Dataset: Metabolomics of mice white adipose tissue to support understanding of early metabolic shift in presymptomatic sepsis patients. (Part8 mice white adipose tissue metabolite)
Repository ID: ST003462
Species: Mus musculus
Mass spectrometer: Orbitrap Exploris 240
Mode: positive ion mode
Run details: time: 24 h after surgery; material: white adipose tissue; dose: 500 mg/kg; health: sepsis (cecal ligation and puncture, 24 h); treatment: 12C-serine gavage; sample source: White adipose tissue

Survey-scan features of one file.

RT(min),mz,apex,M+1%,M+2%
7.75,304.175,3.3e5,-,-
7.75,450.825,1.8e5,-,-
7.76,210.185,4.7e5,-,-
7.76,199.180,4.6e5,-,-
7.76,97.101,4.3e5,-,-
7.76,151.148,3.9e5,-,-
7.76,246.222,3.6e5,-,-
7.76,203.086,3.4e5,-,-
7.76,133.101,3.3e5,-,-
7.76,119.085,2.8e5,-,-
7.76,165.091,1.9e5,-,-
7.77,821.364,6.3e5,-,-
7.77,821.673,5.6e5,-,-
7.77,773.285,3.3e5,-,-
7.77,115.075,2.7e5,-,-
7.77,85.065,2.3e5,-,-
7.77,121.101,2.2e5,-,-
7.78,821.595,5.0e5,-,-
7.78,658.288,3.8e5,-,-
7.78,889.974,3.1e5,-,-
7.78,890.226,3.0e5,-,-
7.78,130.159,2.8e5,-,-
7.79,241.177,5.7e5,-,-
7.79,255.159,4.9e5,-,-
7.79,617.357,4.8e5,-,-
7.79,763.121,3.5e5,-,-
7.79,123.080,2.6e5,-,-
7.79,931.572,2.4e5,-,-
7.79,243.159,2.1e5,-,-
7.80,195.138,5.0e5,-,-
7.80,859.764,4.2e5,-,-
7.80,821.746,3.6e5,-,-
7.80,217.143,2.5e5,-,-
7.80,211.133,1.5e5,-,-
7.81,191.164,5.7e5,-,-
7.81,175.112,5.4e5,-,-
7.81,259.130,4.6e5,-,-
7.81,798.422,4.0e5,-,-
7.81,798.565,3.5e5,-,-
7.81,798.639,1.6e5,-,-
7.82,264.055,5.8e5,-,-
7.82,260.222,4.9e5,-,-
7.82,798.353,4.1e5,-,-
7.82,798.280,3.7e5,-,-
7.82,236.907,3.1e5,-,-
7.82,798.494,2.6e5,-,-
7.84,240.196,5.4e5,-,-
7.84,215.164,4.9e5,-,-
7.84,304.894,3.9e5,-,-
7.84,183.138,3.3e5,-,-
7.84,97.065,1.7e5,-,-
7.85,241.141,6.3e5,-,-
7.85,201.148,4.7e5,-,-
7.85,240.096,1.6e5,-,-
7.86,308.170,5.6e5,-,-
7.86,237.147,5.0e5,-,-
7.86,100.076,2.7e5,-,-
7.86,185.154,2.5e5,-,-
7.86,442.337,2.3e5,-,-
7.86,99.044,1.8e5,-,-
7.87,102.091,3.7e5,-,-
7.87,247.133,2.9e5,-,-
7.87,281.174,2.2e5,-,-
7.87,153.127,1.6e5,-,-
7.87,119.959,1.4e5,-,-
7.88,382.837,2.4e5,-,-
7.88,268.238,2.1e5,-,-
7.88,118.979,2.0e5,-,-
7.88,174.128,1.8e5,-,-
7.88,173.078,1.8e5,-,-
7.88,102.128,1.4e5,-,-
7.88,115.075,1.2e5,-,-
7.89,254.994,5.6e5,-,-
7.89,98.984,5.5e5,-,-
7.89,350.987,5.2e5,-,-
7.89,176.989,4.3e5,-,-
7.89,325.200,1.8e5,-,-
7.89,141.102,1.7e5,-,-
7.90,392.228,5.5e5,-,-
7.90,244.206,4.3e5,-,-
7.90,226.123,2.9e5,-,-
7.90,207.174,2.2e5,-,-
7.90,100.112,1.5e5,-,-
7.90,88.112,1.3e5,-,-
7.90,90.091,1.3e5,-,-
7.91,415.212,2.7e5,-,-
7.91,253.143,2.1e5,-,-
7.91,179.143,1.6e5,-,-
7.91,116.071,1.3e5,-,-
7.91,283.175,1.3e5,-,-
7.92,308.186,4.6e5,-,-
7.92,223.117,1.9e5,-,-
7.92,543.260,1.7e5,-,-
7.92,183.078,1.6e5,-,-
7.92,141.091,1.3e5,-,-
7.92,163.148,1.0e5,-,-
7.92,91.054,9.9e4,-,-
7.93,266.139,5.7e5,-,-
7.93,210.185,2.7e5,-,-
7.93,264.194,2.5e5,-,-
7.93,255.195,1.1e5,-,-
7.93,99.080,1.1e5,-,-
7.95,242.211,5.3e5,-,-
7.95,248.128,2.0e5,-,-
7.95,181.159,1.5e5,-,-
7.95,286.201,1.4e5,-,-
7.95,425.363,8.6e4,-,-
7.96,87.077,2.2e5,-,-
7.97,396.274,3.4e5,-,-
7.97,263.164,3.1e5,-,-
7.97,183.174,1.7e5,-,-
7.97,283.190,1.6e5,-,-
7.97,281.247,1.4e5,-,-
7.97,97.065,1.3e5,-,-
7.97,84.081,1.0e5,-,-
7.98,97.101,6.0e5,-,-
7.98,135.080,3.9e5,-,-
7.98,277.179,3.6e5,-,-
7.98,179.107,3.0e5,-,-
7.98,205.159,2.8e5,-,-
7.98,311.185,2.4e5,-,-
7.98,317.173,1.9e5,-,-
7.98,163.075,1.7e5,-,-
7.98,203.107,1.4e5,-,-
7.98,71.086,1.3e5,-,-
7.99,309.204,4.6e5,-,-
7.99,187.148,3.4e5,-,-
7.99,427.317,3.0e5,-,-
7.99,382.300,1.8e5,-,-
7.99,173.117,1.3e5,-,-
7.99,449.298,1.3e5,-,-
8.00,133.086,1.4e5,-,-
8.01,213.149,3.3e5,-,-
8.01,139.112,1.5e5,-,-
8.02,376.298,5.6e5,-,-
8.02,318.281,4.7e5,-,-
8.02,384.274,3.1e5,-,-
8.02,285.206,2.9e5,-,-
8.02,267.195,2.8e5,-,-
8.02,339.214,2.7e5,-,-
8.02,307.188,2.3e5,-,-
8.02,279.232,2.2e5,-,-
8.02,241.143,2.2e5,-,-
8.02,213.185,2.0e5,-,-
8.02,500.379,1.5e5,-,-
8.02,281.211,1.4e5,-,-
8.02,302.232,1.1e5,-,-
8.03,295.190,5.0e5,-,-
8.03,446.239,4.0e5,-,-
8.03,299.062,3.8e5,-,-
8.03,355.246,3.3e5,-,-
8.03,297.242,2.9e5,-,-
8.03,372.244,2.5e5,-,-
8.03,194.116,2.0e5,-,-
8.03,313.077,1.4e5,-,-
8.03,371.315,1.3e5,-,-
8.03,297.046,1.1e5,-,-
8.03,553.408,1.1e5,-,-
8.03,364.834,1.0e5,-,-
8.03,146.974,1.0e5,-,-
8.03,413.266,9.3e4,-,-
8.04,198.185,5.4e5,-,-
8.04,287.233,2.1e5,-,-
8.04,130.963,1.5e5,-,-
8.04,678.338,1.0e5,-,-
8.04,247.227,9.9e4,-,-
8.06,298.877,1.1e5,-,-
8.07,210.185,3.0e5,-,-
8.07,369.384,2.2e5,-,-
8.07,700.729,1.4e5,177,-
8.08,460.270,5.4e5,-,-
8.08,281.138,5.4e5,-,-
8.08,488.301,4.6e5,-,-
8.08,548.322,3.6e5,-,-
8.08,458.235,3.4e5,-,-
8.08,319.175,3.4e5,-,-
8.08,184.170,3.3e5,-,-
8.08,359.316,3.3e5,-,-
8.08,223.169,3.1e5,-,-
8.08,251.173,2.5e5,-,-
8.08,562.338,2.2e5,-,-
8.08,217.106,1.8e5,-,-
8.08,784.581,1.5e5,-,-
8.08,233.175,1.5e5,-,-
8.08,299.222,1.1e5,-,-
8.09,173.154,3.7e5,-,-
8.09,271.189,2.7e5,-,-
8.09,115.112,2.2e5,-,-
8.09,116.107,1.8e5,-,-
8.09,664.457,1.8e5,-,-
8.09,226.141,1.3e5,-,-
8.10,254.211,4.5e5,-,-
8.10,620.363,3.0e5,-,-
8.10,236.165,3.0e5,-,-
8.10,272.222,2.8e5,-,-
8.10,267.157,1.0e5,-,-
8.11,225.091,3.2e5,-,-
8.11,245.100,2.0e5,-,-
8.11,115.039,1.5e5,-,-
8.11,72.044,9.1e4,-,-
